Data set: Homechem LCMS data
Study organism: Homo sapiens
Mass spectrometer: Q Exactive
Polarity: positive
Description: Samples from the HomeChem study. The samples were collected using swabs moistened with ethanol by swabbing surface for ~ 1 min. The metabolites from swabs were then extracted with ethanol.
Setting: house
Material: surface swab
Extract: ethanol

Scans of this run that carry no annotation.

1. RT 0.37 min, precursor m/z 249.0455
147.0137;100
129.0032;53
189.0243;47
249.0457;41
143.0189;41
155.0188;33
173.0295;32
161.0294;28
159.0138;22
119.0189;16
177.0243;16
171.0137;15
131.0189;10
101.0082;9
221.0506;8
185.0293;7
207.0351;6
183.0136;5
231.0347;5
98.9752;4
153.0033;4
203.0395;4

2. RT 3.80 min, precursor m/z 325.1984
325.1989;100
125.0961;60
123.0803;56
99.0441;55
109.0648;50
289.1795;50
107.0855;48
83.0492;47
91.0542;45
307.1906;45
95.0855;42
135.0804;42
86.0965;36
137.0960;34
127.1117;33
119.0856;33
149.0957;33
151.1115;32
93.0700;32
95.0492;31
105.0699;29
133.1009;28
109.1012;28
81.0700;27
179.1069;27
121.0645;25
113.0596;24
145.1011;24
161.0962;23
139.0753;23
85.0649;23
141.0910;22
111.0805;22
121.1010;22
163.1116;22
159.1168;22

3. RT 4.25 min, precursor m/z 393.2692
123.0804;100
107.0855;100
125.0961;98
393.2643;98
99.0441;91
149.0960;87
119.0855;86
109.0650;78
93.0699;77
127.1120;76
145.1013;76
135.0805;73
121.1011;69
163.1116;67
205.1221;60
95.0856;58
133.1013;56
95.0491;54
109.1014;52
111.0805;51
147.1168;50
105.0699;49
127.0755;49
357.2431;46
375.2127;45
97.0648;45
189.1270;44
349.2373;44
173.0807;44
121.0648;43
131.0855;43
375.2566;43
161.0957;43
151.1118;42
85.0649;41
81.0700;41

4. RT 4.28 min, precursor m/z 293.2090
293.2109;100
99.0441;92
275.2006;81
107.0855;79
147.1167;73
93.0699;71
95.0855;69
123.0804;69
149.0961;62
125.0960;62
105.0699;61
133.1010;61
119.0856;58
81.0701;56
127.1116;51
151.1119;50
145.1012;47
137.0961;44
159.1171;42
121.1011;42
95.0491;41
109.0649;41
109.1012;41
135.1167;40
163.1116;39
135.0807;36
131.0855;36
189.1273;34
99.0804;32
165.1275;32
173.1325;31
199.1482;30
111.0805;30
275.1640;30
91.0541;29
79.0545;28

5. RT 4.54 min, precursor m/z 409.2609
409.2660;100
99.0441;59
83.0493;50
109.0649;47
125.0961;46
107.0856;45
93.0700;42
119.0856;42
95.0856;41
123.0805;40
133.1009;38
81.0699;36
163.1112;30
145.1009;29
95.0494;28
135.0807;27
121.1013;27
85.0650;26
105.0699;26
137.0961;25
127.1119;24
161.0961;23
97.0648;23
111.0804;23
149.0234;23
159.1169;22
121.0649;22
149.0959;22
155.1068;22
205.1232;21
91.0544;21
153.0911;20
109.1011;20
165.1275;20
125.0596;19
99.0804;19

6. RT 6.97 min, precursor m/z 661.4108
661.4120;100
149.0235;19
406.2290;15
476.2719;14
405.2243;12
95.0855;11
150.0269;10
222.1102;10
107.0855;7
175.0735;7
234.2208;6
335.1932;6
196.8120;5

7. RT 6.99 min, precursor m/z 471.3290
471.3303;100
95.0853;12
135.0800;12
107.0854;10
109.1010;10
121.1010;10
81.0700;9
453.3311;7
93.0696;6
111.0808;6
161.1320;5
105.0699;5
135.1172;5
149.0968;5
119.0852;5
153.0915;5
127.1114;5
159.1169;5
109.0649;4
149.1329;4
272.0296;4
147.1161;4

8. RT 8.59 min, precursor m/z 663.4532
495.2657;100
439.2031;57
383.1404;37
551.3279;31
327.0783;22
607.3909;14
663.4561;5

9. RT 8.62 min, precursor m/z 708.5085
495.2658;100
439.2032;57
607.3897;43
551.3287;39
663.4540;30
383.1399;28
327.0777;14

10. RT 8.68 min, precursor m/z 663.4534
495.2657;100
439.2030;60
383.1406;36
551.3281;35
607.3907;22
327.0779;19
663.4526;6

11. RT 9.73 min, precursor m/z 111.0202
88.0042;100
97.0095;28
78.9990;4
